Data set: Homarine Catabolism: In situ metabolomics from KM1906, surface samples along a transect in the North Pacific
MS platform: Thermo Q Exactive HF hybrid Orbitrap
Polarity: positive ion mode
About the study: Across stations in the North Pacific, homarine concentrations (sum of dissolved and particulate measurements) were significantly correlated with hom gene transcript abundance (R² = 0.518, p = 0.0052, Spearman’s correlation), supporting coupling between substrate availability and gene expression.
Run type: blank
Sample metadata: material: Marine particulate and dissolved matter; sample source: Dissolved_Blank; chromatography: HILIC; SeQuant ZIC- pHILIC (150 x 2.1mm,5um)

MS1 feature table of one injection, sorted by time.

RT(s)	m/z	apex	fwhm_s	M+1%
1043	123.081	1.9e4	16	-
1043	315.920	1.8e4	49	-
1043	108.045	1.5e4	14	-
1044	216.159	1.7e4	137	-
1044	296.918	1.7e4	41	-
1044	480.859	1.7e4	25	-
1045	137.984	8.4e4	70	-
1045	136.950	3.2e4	100	-
1045	502.881	2.7e4	18	-
1045	452.881	2.4e4	21	-
1045	380.896	1.7e4	11	-
1045	384.403	1.7e4	52	-
1045	157.086	1.6e4	45	-
1046	186.944	3.1e4	65	-
1046	268.893	2.8e4	59	-
1046	124.041	2.0e4	33	-
1046	477.869	1.9e4	34	-
1046	656.844	1.7e4	12	-
1046	107.967	1.5e4	65	-
1047	142.948	6.0e4	165	-
1047	220.925	4.8e4	104	-
1047	61.048	1.9e4	22	-
1047	200.968	1.7e4	57	-
1047	211.169	1.6e4	35	-
1048	278.903	8.8e4	187	-
1048	162.929	7.9e4	185	-
1048	356.880	3.7e4	73	-
1048	208.934	2.8e4	42	-
1048	274.910	2.3e4	38	-
1048	356.280	1.8e4	31	-
1048	209.154	1.7e4	43	-
1048	154.086	1.5e4	14	-
1049	218.936	6.0e4	188	-
1049	300.885	5.2e4	62	-
1049	344.892	2.6e4	18	-
1049	207.018	2.4e4	33	-
1049	178.123	1.8e4	187	-
1049	126.091	1.6e4	11	-
1049	176.961	1.4e4	15	-
1050	202.922	7.6e4	91	-
1050	89.060	2.2e4	149	-
1050	280.900	1.8e4	39	-
1050	124.041	1.5e4	9	-
1051	186.952	2.6e4	64	-
1051	186.149	1.6e4	22	-
1052	164.930	4.7e4	54	-
1052	230.916	1.7e4	38	-
1052	416.373	1.7e4	71	-
1054	338.870	2.2e4	25	-
1054	249.185	1.6e4	21	-
1055	234.918	7.1e4	75	-
1055	240.918	3.4e4	66	-
1055	334.090	1.4e4	30	-
1055	214.984	1.8e4	74	-
1056	122.006	4.0e4	67	-
1056	106.972	2.0e4	49	-
1056	351.937	1.5e4	58	-
1061	124.040	1.8e4	33	-
1061	289.249	1.5e4	11	-
1062	584.791	2.6e4	7	-
1062	522.817	2.5e4	21	-
1062	544.798	2.2e4	19	-
1062	109.076	1.6e4	63	-
1063	278.862	5.2e4	18	-
1063	624.728	2.6e4	16	-
1063	425.856	1.9e4	6	-
1063	166.050	1.7e4	98	-
1063	111.117	1.5e4	56	-
1063	195.088	1.5e4	34	-
1063	211.062	1.4e4	5	-
1064	123.067	3.5e4	187	-
1064	319.880	3.1e4	16	-
1064	562.809	2.3e4	26	-
1064	258.930	2.2e4	15	-
1064	352.937	2.2e4	19	-
1064	227.262	1.8e4	13	-
1064	439.884	1.8e4	12	-
1064	157.086	1.7e4	139	-
1064	365.951	1.5e4	7	-
1065	241.003	1.6e4	12	-
1065	462.147	1.5e4	15	-
1066	568.733	7.3e4	16	-
1066	298.959	3.5e4	12	-
1066	521.818	2.6e4	13	-
1066	159.065	2.4e4	55	-
1066	759.712	2.1e4	9	-
1066	579.780	2.0e4	9	-
1066	581.761	1.9e4	12	-
1066	286.874	1.8e4	15	-
1066	105.070	1.8e4	53	-
1066	276.964	1.8e4	5	-
1066	302.990	1.5e4	16	-
1067	776.739	8.8e4	9	-
1067	793.766	5.2e4	11	-
1067	781.695	5.2e4	11	-
1067	771.784	4.1e4	9	-
1067	803.676	3.6e4	10	-
1067	516.863	3.1e4	10	-
1067	517.862	2.4e4	15	-
1067	100.040	2.1e4	34	-
1067	495.848	2.0e4	14	-
1068	786.650	2.2e4	9	-
1068	75.094	1.8e4	11	-
1068	320.929	1.6e4	12	-
1068	156.077	1.6e4	10	-
1069	285.964	6.4e4	17	-
1069	798.721	5.1e4	10	-
1069	754.757	4.8e4	9	-
1069	788.809	3.6e4	8	-
1069	227.259	2.1e4	53	-
1069	97.051	2.1e4	7	-
1069	576.805	2.0e4	11	-
1069	70.041	1.8e4	18	-
1069	255.116	1.7e4	19	-
1069	303.903	1.6e4	33	-
1069	502.786	8.5e4	11	-
1069	300.844	6.2e4	21	-
1069	597.791	4.7e4	13	-
1069	264.892	4.0e4	15	-
1069	542.890	3.4e4	13	-
1069	344.929	3.1e4	17	-
1069	535.781	2.9e4	8	-
1069	590.715	2.5e4	15	-
1069	215.164	2.0e4	54	-
1069	423.914	1.9e4	18	-
1069	574.825	1.9e4	10	-
1070	602.746	4.2e4	13	39
1070	547.845	3.8e4	13	-
1070	569.827	3.1e4	14	-
1070	592.836	3.1e4	11	-
1070	808.632	2.6e4	12	-
1070	540.742	2.2e4	12	-
1070	337.890	2.0e4	15	-
1070	159.022	2.0e4	12	-
1070	562.721	1.8e4	13	-
1070	830.612	1.6e4	7	-
1070	108.056	1.5e4	27	-
1071	382.888	5.0e4	19	-
1071	77.039	4.9e4	47	-
1071	341.862	3.3e4	21	-
1071	640.786	2.4e4	26	-
1071	188.128	2.1e4	57	-
1071	584.791	1.9e4	18	-
1071	211.062	1.8e4	6	-
1071	490.893	1.6e4	17	-
1071	347.867	1.6e4	19	-
1071	591.809	1.5e4	6	-
1072	357.892	3.1e4	21	-
1072	363.844	3.0e4	14	-
1072	520.355	2.5e4	19	-
1072	492.324	2.3e4	41	-
1072	325.885	2.3e4	20	-
1072	209.154	1.9e4	17	-
1072	365.951	1.8e4	7	-
1072	214.180	1.7e4	9	-
1072	195.122	1.7e4	103	-
1072	385.924	1.6e4	15	-
1072	81.070	1.5e4	13	-
1073	347.878	8.3e4	21	-
1073	366.911	2.8e4	19	-
1073	425.856	2.0e4	12	-
1073	381.854	2.0e4	19	-
1074	328.834	6.9e4	28	-
1074	369.860	2.3e4	13	-
1074	198.185	2.1e4	16	-
1074	662.768	1.7e4	31	-
1074	179.064	1.7e4	12	-
1074	213.077	1.6e4	26	-
1075	384.829	3.6e4	9	-
1075	322.826	3.0e4	22	-
1075	480.817	2.6e4	24	-
1076	117.102	1.8e4	39	-
1076	84.045	1.5e4	18	-
1077	212.165	1.9e4	130	-
1077	101.079	1.8e4	14	-
1077	232.114	1.8e4	13	-
1077	289.248	1.7e4	15	-
1078	182.027	1.5e4	18	-
1079	110.060	2.4e4	18	-
1080	398.913	2.3e4	20	-
1080	600.849	1.9e4	8	-
1080	393.957	1.6e4	7	-
1080	108.045	1.6e4	14	-
1080	502.801	1.5e4	7	-
1081	391.961	8.3e4	143	-
1081	249.185	1.8e4	23	-
1081	357.973	1.7e4	27	-
1081	197.154	1.5e4	18	-
1085	582.838	1.9e4	11	-
1086	313.983	2.7e4	25	-
1086	142.086	1.6e4	20	-
1086	81.070	1.5e4	25	-
1087	356.279	1.4e4	33	-
1088	165.068	1.5e4	7	-
1089	77.039	4.3e4	36	-
1089	518.901	1.8e4	17	-
1089	323.910	1.7e4	17	-
1089	421.873	1.7e4	31	-
1089	204.123	1.5e4	5	-
1090	392.960	2.1e4	183	-
